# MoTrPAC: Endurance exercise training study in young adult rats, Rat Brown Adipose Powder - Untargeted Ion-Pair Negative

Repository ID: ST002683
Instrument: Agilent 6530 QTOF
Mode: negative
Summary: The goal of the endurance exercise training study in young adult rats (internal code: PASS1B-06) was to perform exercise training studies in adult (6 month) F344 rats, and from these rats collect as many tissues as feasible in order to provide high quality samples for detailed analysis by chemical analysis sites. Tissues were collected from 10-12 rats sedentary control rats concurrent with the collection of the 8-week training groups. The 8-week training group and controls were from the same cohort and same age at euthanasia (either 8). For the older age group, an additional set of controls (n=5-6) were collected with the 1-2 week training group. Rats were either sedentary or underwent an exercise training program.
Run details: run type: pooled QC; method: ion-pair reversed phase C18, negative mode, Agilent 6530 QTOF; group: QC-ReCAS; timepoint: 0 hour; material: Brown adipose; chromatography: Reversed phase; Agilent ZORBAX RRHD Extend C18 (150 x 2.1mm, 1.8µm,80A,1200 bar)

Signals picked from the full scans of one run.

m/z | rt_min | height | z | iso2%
310.204 | 0.27 | 1.4e4 | 1 | -
980.016 | 0.65 | 2.4e5 | 1 | 4
982.991 | 0.65 | 6.3e4 | 1 | -
1037.930 | 0.65 | 2.6e4 | 1 | -
955.970 | 0.65 | 1.5e4 | - | -
116.929 | 0.98 | 1.4e4 | - | -
627.004 | 1.01 | 2.1e4 | - | -
545.002 | 1.01 | 1.8e4 | - | -
511.007 | 1.01 | 1.7e4 | - | -
873.005 | 1.01 | 1.6e4 | - | -
143.990 | 1.01 | 1.5e4 | - | -
775.023 | 1.01 | 1.2e4 | - | -
726.980 | 1.01 | 9.4e3 | - | -
879.026 | 1.03 | 6.5e4 | - | -
854.986 | 1.03 | 1.8e4 | - | -
772.985 | 1.03 | 1.8e4 | - | -
962.031 | 1.03 | 1.3e4 | - | -
1018.989 | 1.03 | 1.3e4 | - | -
724.978 | 1.03 | 1.2e4 | - | -
806.980 | 1.03 | 1.2e4 | 1 | 61
1034.965 | 1.03 | 1.2e4 | - | -
952.963 | 1.03 | 1.1e4 | - | -
888.980 | 1.03 | 1.1e4 | - | -
642.978 | 1.03 | 1.1e4 | 1 | -
970.980 | 1.03 | 1.0e4 | - | -
730.997 | 1.05 | 2.8e5 | - | -
469.020 | 1.05 | 2.5e5 | - | -
812.998 | 1.05 | 1.9e5 | - | -
715.023 | 1.05 | 1.7e5 | - | -
894.999 | 1.05 | 1.4e5 | - | -
1074.976 | 1.05 | 7.1e4 | - | -
1059.002 | 1.05 | 6.6e4 | - | -
649.999 | 1.05 | 5.4e4 | - | -
59.014 | 1.05 | 5.1e4 | - | -
650.996 | 1.05 | 3.7e4 | - | -
634.025 | 1.05 | 3.7e4 | - | -
568.995 | 1.05 | 3.6e4 | - | -
1197.981 | 1.05 | 9.5e3 | - | -
141.016 | 1.06 | 3.4e5 | - | -
746.982 | 1.10 | 2.5e5 | 1 | 19
664.980 | 1.10 | 2.4e5 | - | -
485.001 | 1.10 | 2.4e5 | 1 | 10
582.977 | 1.10 | 2.1e5 | 1 | 18
402.998 | 1.10 | 1.9e5 | 1 | 9
828.985 | 1.10 | 1.9e5 | 1 | -
910.987 | 1.10 | 1.5e5 | 1 | 21
762.956 | 1.10 | 1.3e5 | 1 | 27
844.959 | 1.10 | 1.2e5 | 1 | 28
992.990 | 1.10 | 1.2e5 | - | -
926.961 | 1.10 | 1.1e5 | 1 | 31
500.974 | 1.10 | 1.1e5 | 1 | 18
1008.964 | 1.10 | 1.0e5 | 1 | 28
680.954 | 1.10 | 1.0e5 | - | -
1090.966 | 1.10 | 7.9e4 | 1 | -
1074.992 | 1.10 | 7.8e4 | 1 | 25
598.951 | 1.10 | 7.2e4 | 1 | 23
418.972 | 1.10 | 6.2e4 | 1 | 17
942.935 | 1.10 | 6.1e4 | 1 | 35
1172.969 | 1.10 | 5.9e4 | 1 | 35
1024.937 | 1.10 | 5.7e4 | 1 | 33
1156.994 | 1.10 | 5.4e4 | 1 | -
860.932 | 1.10 | 5.3e4 | 1 | 34
1106.940 | 1.10 | 5.2e4 | 1 | 34
778.930 | 1.10 | 4.4e4 | 1 | 38
666.979 | 1.10 | 4.3e4 | 1 | -
1188.943 | 1.10 | 4.0e4 | - | -
516.948 | 1.10 | 2.9e4 | - | -
682.952 | 1.10 | 2.8e4 | - | -
696.927 | 1.10 | 2.7e4 | - | -
994.989 | 1.10 | 2.5e4 | 1 | -
1040.912 | 1.10 | 2.2e4 | - | -
1122.914 | 1.10 | 2.1e4 | - | -
958.908 | 1.10 | 2.0e4 | - | -
1190.945 | 1.10 | 1.6e4 | 1 | -
614.925 | 1.10 | 1.5e4 | - | -
238.993 | 1.10 | 1.3e4 | - | -
1041.976 | 1.10 | 1.2e4 | 1 | -
1000.978 | 1.10 | 1.0e4 | - | -
1082.980 | 1.10 | 1.0e4 | 1 | -
434.945 | 1.10 | 1.0e4 | - | -
1164.982 | 1.10 | 9.5e3 | 1 | -
1025.988 | 1.10 | 9.5e3 | - | -
1131.969 | 1.10 | 9.5e3 | 2 | -
1139.951 | 1.10 | 9.4e3 | - | -
698.927 | 1.10 | 9.1e3 | - | -
1033.992 | 1.10 | 9.0e3 | - | -
1049.967 | 1.10 | 8.8e3 | - | -
567.004 | 1.11 | 3.1e5 | 1 | 10
649.006 | 1.11 | 3.1e5 | 1 | 12
731.009 | 1.11 | 2.8e5 | 1 | 13
305.022 | 1.11 | 2.6e5 | 1 | -
223.019 | 1.11 | 9.2e4 | 1 | -
320.995 | 1.11 | 7.8e4 | - | -
156.989 | 1.11 | 1.2e4 | - | -
387.024 | 1.13 | 3.2e5 | 1 | 3
551.029 | 1.13 | 2.6e5 | 1 | 5
469.027 | 1.13 | 2.5e5 | 1 | 4
633.032 | 1.13 | 2.2e5 | 1 | 5
813.011 | 1.13 | 1.9e5 | 1 | -
715.034 | 1.13 | 1.7e5 | 1 | -
895.013 | 1.13 | 1.4e5 | 1 | -
797.037 | 1.13 | 1.0e5 | 1 | -
977.015 | 1.13 | 9.2e4 | 1 | -
879.039 | 1.13 | 6.6e4 | 1 | -
1059.018 | 1.13 | 6.0e4 | 1 | 23
961.042 | 1.13 | 4.6e4 | - | -
1141.019 | 1.13 | 3.6e4 | - | -
1043.042 | 1.13 | 3.1e4 | - | -
1125.044 | 1.13 | 1.7e4 | - | -
142.019 | 1.13 | 1.7e4 | - | -
772.997 | 1.15 | 2.8e4 | 1 | -
854.998 | 1.15 | 2.7e4 | - | -
870.973 | 1.15 | 2.2e4 | - | -
937.002 | 1.15 | 2.2e4 | - | -
788.970 | 1.15 | 2.1e4 | - | -
1034.980 | 1.15 | 1.9e4 | - | -
757.022 | 1.15 | 1.8e4 | - | -
952.976 | 1.15 | 1.8e4 | 1 | -
839.024 | 1.15 | 1.6e4 | - | -
1116.984 | 1.15 | 1.6e4 | - | -
1050.958 | 1.15 | 1.0e4 | - | -
968.954 | 1.15 | 9.3e3 | - | -
886.947 | 1.15 | 9.0e3 | - | -
690.995 | 1.16 | 3.3e4 | - | -
608.992 | 1.16 | 3.0e4 | - | -
511.016 | 1.16 | 2.8e4 | - | -
593.018 | 1.16 | 2.7e4 | - | -
675.020 | 1.16 | 2.5e4 | - | -
526.989 | 1.16 | 2.2e4 | - | -
706.968 | 1.16 | 2.0e4 | - | -
347.010 | 1.16 | 2.0e4 | - | -
624.965 | 1.16 | 1.9e4 | - | -
429.013 | 1.16 | 1.4e4 | - | -
542.964 | 1.16 | 1.2e4 | - | -
642.989 | 1.16 | 8.9e3 | - | -
627.015 | 1.16 | 8.8e3 | - | -
143.991 | 1.18 | 2.0e4 | - | -
217.003 | 1.18 | 1.6e4 | - | -
480.985 | 1.18 | 1.5e4 | - | -
463.011 | 1.18 | 1.1e4 | - | -
299.006 | 1.18 | 1.1e4 | - | -
381.009 | 1.18 | 1.1e4 | - | -
562.987 | 1.18 | 1.0e4 | - | -
127.001 | 1.18 | 1.0e4 | - | -
234.976 | 1.18 | 1.0e4 | - | -
478.985 | 1.18 | 9.0e3 | - | -
116.929 | 1.20 | 9.5e3 | - | -
179.056 | 1.21 | 2.7e4 | - | -
239.078 | 1.21 | 9.7e3 | - | -
316.117 | 1.23 | 3.9e4 | - | -
242.080 | 1.23 | 2.5e4 | 1 | -
104.036 | 1.23 | 2.4e4 | - | -
331.128 | 1.23 | 1.2e4 | - | -
361.138 | 1.23 | 1.2e4 | 1 | -
131.047 | 1.23 | 1.0e4 | - | -
145.062 | 1.25 | 6.6e4 | 1 | -
402.165 | 1.25 | 2.5e4 | 1 | -
214.049 | 1.25 | 1.5e4 | - | -
638.213 | 1.25 | 1.3e4 | - | -
381.111 | 1.26 | 1.3e5 | 1 | 7
631.139 | 1.26 | 5.9e4 | - | -
756.154 | 1.26 | 4.4e4 | - | -
749.081 | 1.26 | 4.3e4 | 1 | 34
624.066 | 1.26 | 4.0e4 | 1 | 30
506.125 | 1.26 | 3.6e4 | - | -
874.096 | 1.26 | 3.4e4 | 1 | 41
881.168 | 1.26 | 2.9e4 | - | -
1006.183 | 1.26 | 2.4e4 | - | -
999.110 | 1.26 | 2.1e4 | - | -
1131.196 | 1.26 | 2.0e4 | - | -
763.227 | 1.26 | 1.6e4 | - | -
589.093 | 1.26 | 1.1e4 | - | -
758.152 | 1.26 | 1.0e4 | - | -
839.121 | 1.26 | 9.6e3 | - | -
633.138 | 1.26 | 8.9e3 | - | -
271.005 | 1.26 | 8.8e3 | - | -
124.008 | 1.28 | 3.5e5 | 1 | 4
499.052 | 1.28 | 8.7e4 | 1 | 20
249.023 | 1.28 | 8.3e4 | 1 | 10
79.958 | 1.28 | 2.6e4 | - | -
111.948 | 1.28 | 2.0e4 | - | -
325.126 | 1.28 | 1.1e4 | 1 | -
616.130 | 1.28 | 1.1e4 | 1 | -
741.145 | 1.28 | 9.1e3 | 1 | -
374.037 | 1.28 | 8.8e3 | - | -
630.122 | 1.30 | 2.7e4 | - | -
505.107 | 1.30 | 2.6e4 | - | -
278.982 | 1.30 | 2.3e4 | 1 | -
755.136 | 1.30 | 1.6e4 | - | -
637.192 | 1.30 | 1.1e4 | - | -
887.221 | 1.30 | 9.0e3 | - | -
310.126 | 1.31 | 1.8e4 | - | -
118.052 | 1.31 | 1.5e4 | - | -
387.166 | 1.31 | 1.2e4 | - | -
636.177 | 1.31 | 1.1e4 | - | -
511.162 | 1.31 | 9.5e3 | - | -
367.107 | 1.33 | 1.0e5 | 1 | 7
88.041 | 1.33 | 2.9e4 | 1 | -
130.063 | 1.33 | 2.8e4 | - | -
366.110 | 1.33 | 2.4e4 | - | -
279.091 | 1.35 | 9.2e3 | - | -
114.057 | 1.36 | 1.1e4 | - | -
173.094 | 1.40 | 1.6e4 | - | -
140.013 | 1.41 | 3.8e4 | - | -
116.073 | 1.41 | 2.9e4 | - | -
78.960 | 1.41 | 1.6e4 | - | -
242.080 | 1.41 | 1.4e4 | - | -
121.089 | 1.41 | 1.0e4 | - | -
279.075 | 1.43 | 1.2e4 | 1 | -
296.135 | 1.43 | 9.7e3 | - | -
303.013 | 1.63 | 1.3e4 | 1 | -
111.020 | 1.73 | 1.4e4 | 1 | -
306.033 | 1.81 | 1.2e4 | 1 | -
148.044 | 1.81 | 1.2e4 | - | -
230.047 | 1.81 | 1.1e4 | - | -
388.036 | 1.83 | 1.1e4 | - | -
141.017 | 1.90 | 2.0e4 | - | -
299.007 | 1.91 | 1.8e4 | - | -
234.976 | 1.93 | 1.7e4 | - | -
398.982 | 1.93 | 1.0e4 | - | -
217.003 | 1.99 | 3.3e4 | 1 | -
556.972 | 1.99 | 1.1e4 | 1 | -
456.996 | 1.99 | 8.7e3 | - | -
463.013 | 2.01 | 1.4e4 | - | -
480.985 | 2.01 | 1.1e4 | - | -
474.968 | 2.03 | 9.3e3 | 1 | 48
381.009 | 2.04 | 1.6e4 | 1 | -
374.993 | 2.06 | 1.1e4 | 1 | -
538.999 | 2.08 | 8.9e3 | 1 | -
338.056 | 2.14 | 8.8e3 | 1 | -
180.067 | 2.19 | 3.1e4 | 1 | -
383.125 | 2.19 | 1.1e4 | - | -
333.143 | 2.21 | 1.1e4 | - | -
151.026 | 2.28 | 3.0e4 | 1 | -
980.016 | 2.36 | 2.9e5 | 1 | 4
1037.929 | 2.36 | 9.3e4 | 1 | 10
982.992 | 2.36 | 2.4e4 | - | -
288.077 | 2.36 | 1.9e4 | 1 | -
1051.946 | 2.36 | 1.7e4 | 1 | -
212.091 | 2.38 | 1.6e4 | 1 | -
380.177 | 2.38 | 1.2e4 | 1 | -
294.096 | 2.38 | 9.8e3 | - | -
243.062 | 2.39 | 5.9e4 | 1 | -
374.157 | 2.39 | 3.5e4 | 1 | -
130.088 | 2.39 | 2.3e4 | 1 | -
283.164 | 2.39 | 2.2e4 | 1 | -
365.169 | 2.39 | 1.7e4 | 1 | -
289.184 | 2.39 | 1.6e4 | 1 | -
436.243 | 2.39 | 1.6e4 | 1 | -
441.153 | 2.39 | 1.3e4 | 1 | -
447.173 | 2.39 | 1.3e4 | - | -
518.246 | 2.39 | 1.2e4 | 1 | -
430.224 | 2.39 | 9.8e3 | 1 | -
442.262 | 2.39 | 9.4e3 | - | -
359.150 | 2.41 | 1.6e4 | 1 | -
396.139 | 2.41 | 1.1e4 | 1 | -
130.945 | 2.43 | 2.0e4 | 1 | -
116.929 | 2.44 | 1.1e5 | - | -
117.929 | 2.44 | 1.5e4 | - | -
370.080 | 2.44 | 1.3e4 | 1 | -
452.083 | 2.44 | 9.7e3 | - | -
99.926 | 2.44 | 9.1e3 | - | -
132.924 | 2.46 | 9.8e3 | - | -
325.065 | 2.46 | 9.7e3 | 1 | -
359.004 | 2.48 | 1.4e4 | 1 | 93
216.854 | 2.49 | 1.1e4 | - | -
374.993 | 2.53 | 9.3e3 | 1 | -
463.012 | 2.56 | 8.9e3 | - | -
217.003 | 2.58 | 3.0e4 | - | -
299.006 | 2.58 | 1.5e4 | - | -
474.968 | 2.58 | 9.9e3 | - | -
398.982 | 2.61 | 9.9e3 | - | -
556.971 | 2.61 | 9.5e3 | 1 | -
381.009 | 2.64 | 1.4e4 | - | -
480.985 | 2.64 | 9.3e3 | - | -
158.939 | 3.34 | 1.3e4 | 1 | -
267.074 | 3.61 | 1.5e4 | 1 | -
315.081 | 3.74 | 2.9e4 | 1 | -
245.971 | 3.74 | 1.1e4 | 1 | -
331.047 | 3.76 | 1.3e4 | 1 | -
183.971 | 3.76 | 1.2e4 | - | -
146.046 | 3.77 | 3.0e4 | - | -
267.074 | 3.84 | 1.1e4 | 1 | -
116.929 | 3.86 | 3.0e4 | - | -
299.006 | 4.01 | 9.4e3 | - | -
217.003 | 4.02 | 2.0e4 | - | -
234.976 | 4.02 | 1.4e4 | 1 | 51
141.017 | 4.04 | 8.9e3 | - | -
980.017 | 4.06 | 3.3e5 | 1 | 4
1037.931 | 4.06 | 8.6e4 | 1 | 9
1051.946 | 4.06 | 2.0e4 | 1 | -
1079.942 | 4.06 | 2.0e4 | 1 | -
955.971 | 4.06 | 9.4e3 | - | -
158.939 | 4.14 | 1.7e4 | - | -
287.050 | 4.32 | 8.8e3 | 1 | -
167.021 | 4.41 | 1.6e4 | 1 | -
183.016 | 4.44 | 1.2e4 | - | -
164.072 | 4.69 | 1.0e4 | - | -
141.017 | 4.94 | 8.9e3 | - | -
487.100 | 4.97 | 1.2e4 | 1 | -
547.122 | 4.99 | 1.3e4 | 1 | -
425.081 | 5.17 | 3.0e4 | - | -
426.084 | 5.17 | 1.6e4 | 1 | 13
445.053 | 5.30 | 1.7e4 | 1 | -
217.003 | 5.35 | 1.7e4 | - | -
333.059 | 5.39 | 1.1e4 | - | -
273.038 | 5.55 | 2.7e4 | - | -
249.979 | 5.57 | 9.4e3 | - | -
158.939 | 5.60 | 2.3e4 | 1 | 5
134.047 | 5.70 | 2.2e4 | 1 | -
326.111 | 5.70 | 1.6e4 | 1 | -
439.043 | 5.70 | 9.3e3 | 1 | -
266.090 | 5.70 | 8.9e3 | - | -
291.989 | 5.75 | 1.5e4 | - | -
980.016 | 5.82 | 4.2e5 | 1 | 4
1051.946 | 5.82 | 3.9e4 | 1 | 10
1037.930 | 5.82 | 3.1e4 | 1 | 11
1079.941 | 5.82 | 1.3e4 | 1 | -
982.992 | 5.84 | 2.7e4 | - | -
955.971 | 5.84 | 2.0e4 | 1 | 34
965.999 | 5.84 | 1.3e4 | 1 | -
1023.978 | 5.84 | 9.0e3 | 1 | -
310.204 | 5.85 | 2.7e4 | 1 | -
130.945 | 5.85 | 1.4e4 | 1 | -
59.015 | 5.87 | 2.4e4 | - | -
308.100 | 5.89 | 8.7e3 | 1 | -
541.789 | 5.94 | 1.0e4 | - | -
191.021 | 5.95 | 1.9e4 | 1 | -
298.025 | 5.95 | 1.5e4 | 1 | -
639.766 | 5.95 | 1.2e4 | - | -
412.883 | 5.95 | 1.1e4 | - | -
624.802 | 5.95 | 1.0e4 | - | -
96.971 | 5.97 | 6.1e4 | - | -
194.948 | 5.97 | 5.4e4 | - | -
292.925 | 5.97 | 2.6e4 | - | -
176.937 | 5.97 | 2.3e4 | - | -
78.960 | 5.97 | 1.9e4 | - | -
314.907 | 5.97 | 1.8e4 | - | -
390.901 | 5.97 | 1.4e4 | - | -
526.825 | 5.97 | 1.2e4 | - | -
744.760 | 5.97 | 9.9e3 | - | -
532.842 | 5.97 | 9.5e3 | - | -
955.972 | 6.04 | 2.0e4 | 1 | 37
134.895 | 6.05 | 1.4e5 | - | -
136.892 | 6.05 | 4.6e4 | - | -
135.895 | 6.05 | 1.6e4 | - | -
399.949 | 6.07 | 1.0e4 | 1 | 64
70.947 | 6.22 | 1.1e4 | - | -
217.003 | 6.30 | 1.1e4 | 1 | -
1010.026 | 6.39 | 1.1e4 | 1 | -
307.035 | 6.42 | 2.6e4 | 1 | -
313.052 | 6.42 | 1.7e4 | 1 | -
201.038 | 6.44 | 3.6e4 | 1 | -
89.025 | 6.44 | 2.9e4 | - | -
419.049 | 6.44 | 2.3e4 | 1 | -
128.035 | 6.44 | 1.2e4 | - | -
277.024 | 6.45 | 1.2e4 | - | -
389.038 | 6.45 | 1.2e4 | 1 | -
531.061 | 6.45 | 9.0e3 | - | -
359.028 | 6.47 | 1.0e4 | 1 | -
247.014 | 6.49 | 1.5e4 | 1 | -
329.017 | 6.49 | 1.1e4 | 1 | -
289.033 | 6.57 | 1.1e4 | - | -
116.929 | 6.60 | 3.1e4 | - | -
265.042 | 6.60 | 1.8e4 | - | -
96.970 | 6.62 | 1.1e4 | - | -
203.083 | 6.64 | 5.3e4 | 1 | 34
285.086 | 6.64 | 1.9e4 | 1 | 42
361.072 | 6.64 | 1.8e4 | 1 | 43
443.075 | 6.64 | 1.5e4 | 1 | 39
171.007 | 6.75 | 6.9e4 | 1 | -
350.978 | 6.75 | 2.6e4 | 1 | -
537.016 | 6.75 | 1.5e4 | - | -
386.986 | 6.75 | 1.4e4 | - | -
432.981 | 6.75 | 1.4e4 | 1 | -
356.995 | 6.75 | 1.3e4 | - | -
270.932 | 6.75 | 1.2e4 | 1 | -
78.960 | 6.75 | 1.1e4 | - | -
268.975 | 6.75 | 1.0e4 | - | -
559.001 | 6.75 | 9.7e3 | - | -
365.003 | 6.77 | 4.5e4 | 1 | 4
343.022 | 6.77 | 4.0e4 | 1 | -
253.010 | 6.77 | 1.8e4 | 1 | -
472.064 | 6.77 | 1.6e4 | 1 | 7
274.992 | 6.77 | 1.3e4 | - | -
484.958 | 6.77 | 1.1e4 | - | -
494.045 | 6.77 | 1.1e4 | 1 | -
328.998 | 6.77 | 9.1e3 | - | -
395.004 | 6.80 | 1.0e4 | - | -
379.039 | 6.80 | 9.3e3 | 1 | -
297.036 | 6.82 | 2.0e4 | - | -
103.040 | 6.82 | 1.6e4 | - | -
261.029 | 6.82 | 1.4e4 | 1 | -
229.070 | 6.82 | 1.3e4 | - | -
185.043 | 6.82 | 1.3e4 | - | -
387.057 | 6.82 | 8.9e3 | - | -
305.055 | 6.83 | 9.9e3 | - | -
132.924 | 6.87 | 1.6e4 | - | -
115.921 | 6.87 | 9.2e3 | - | -
306.077 | 6.88 | 2.3e5 | 1 | 6
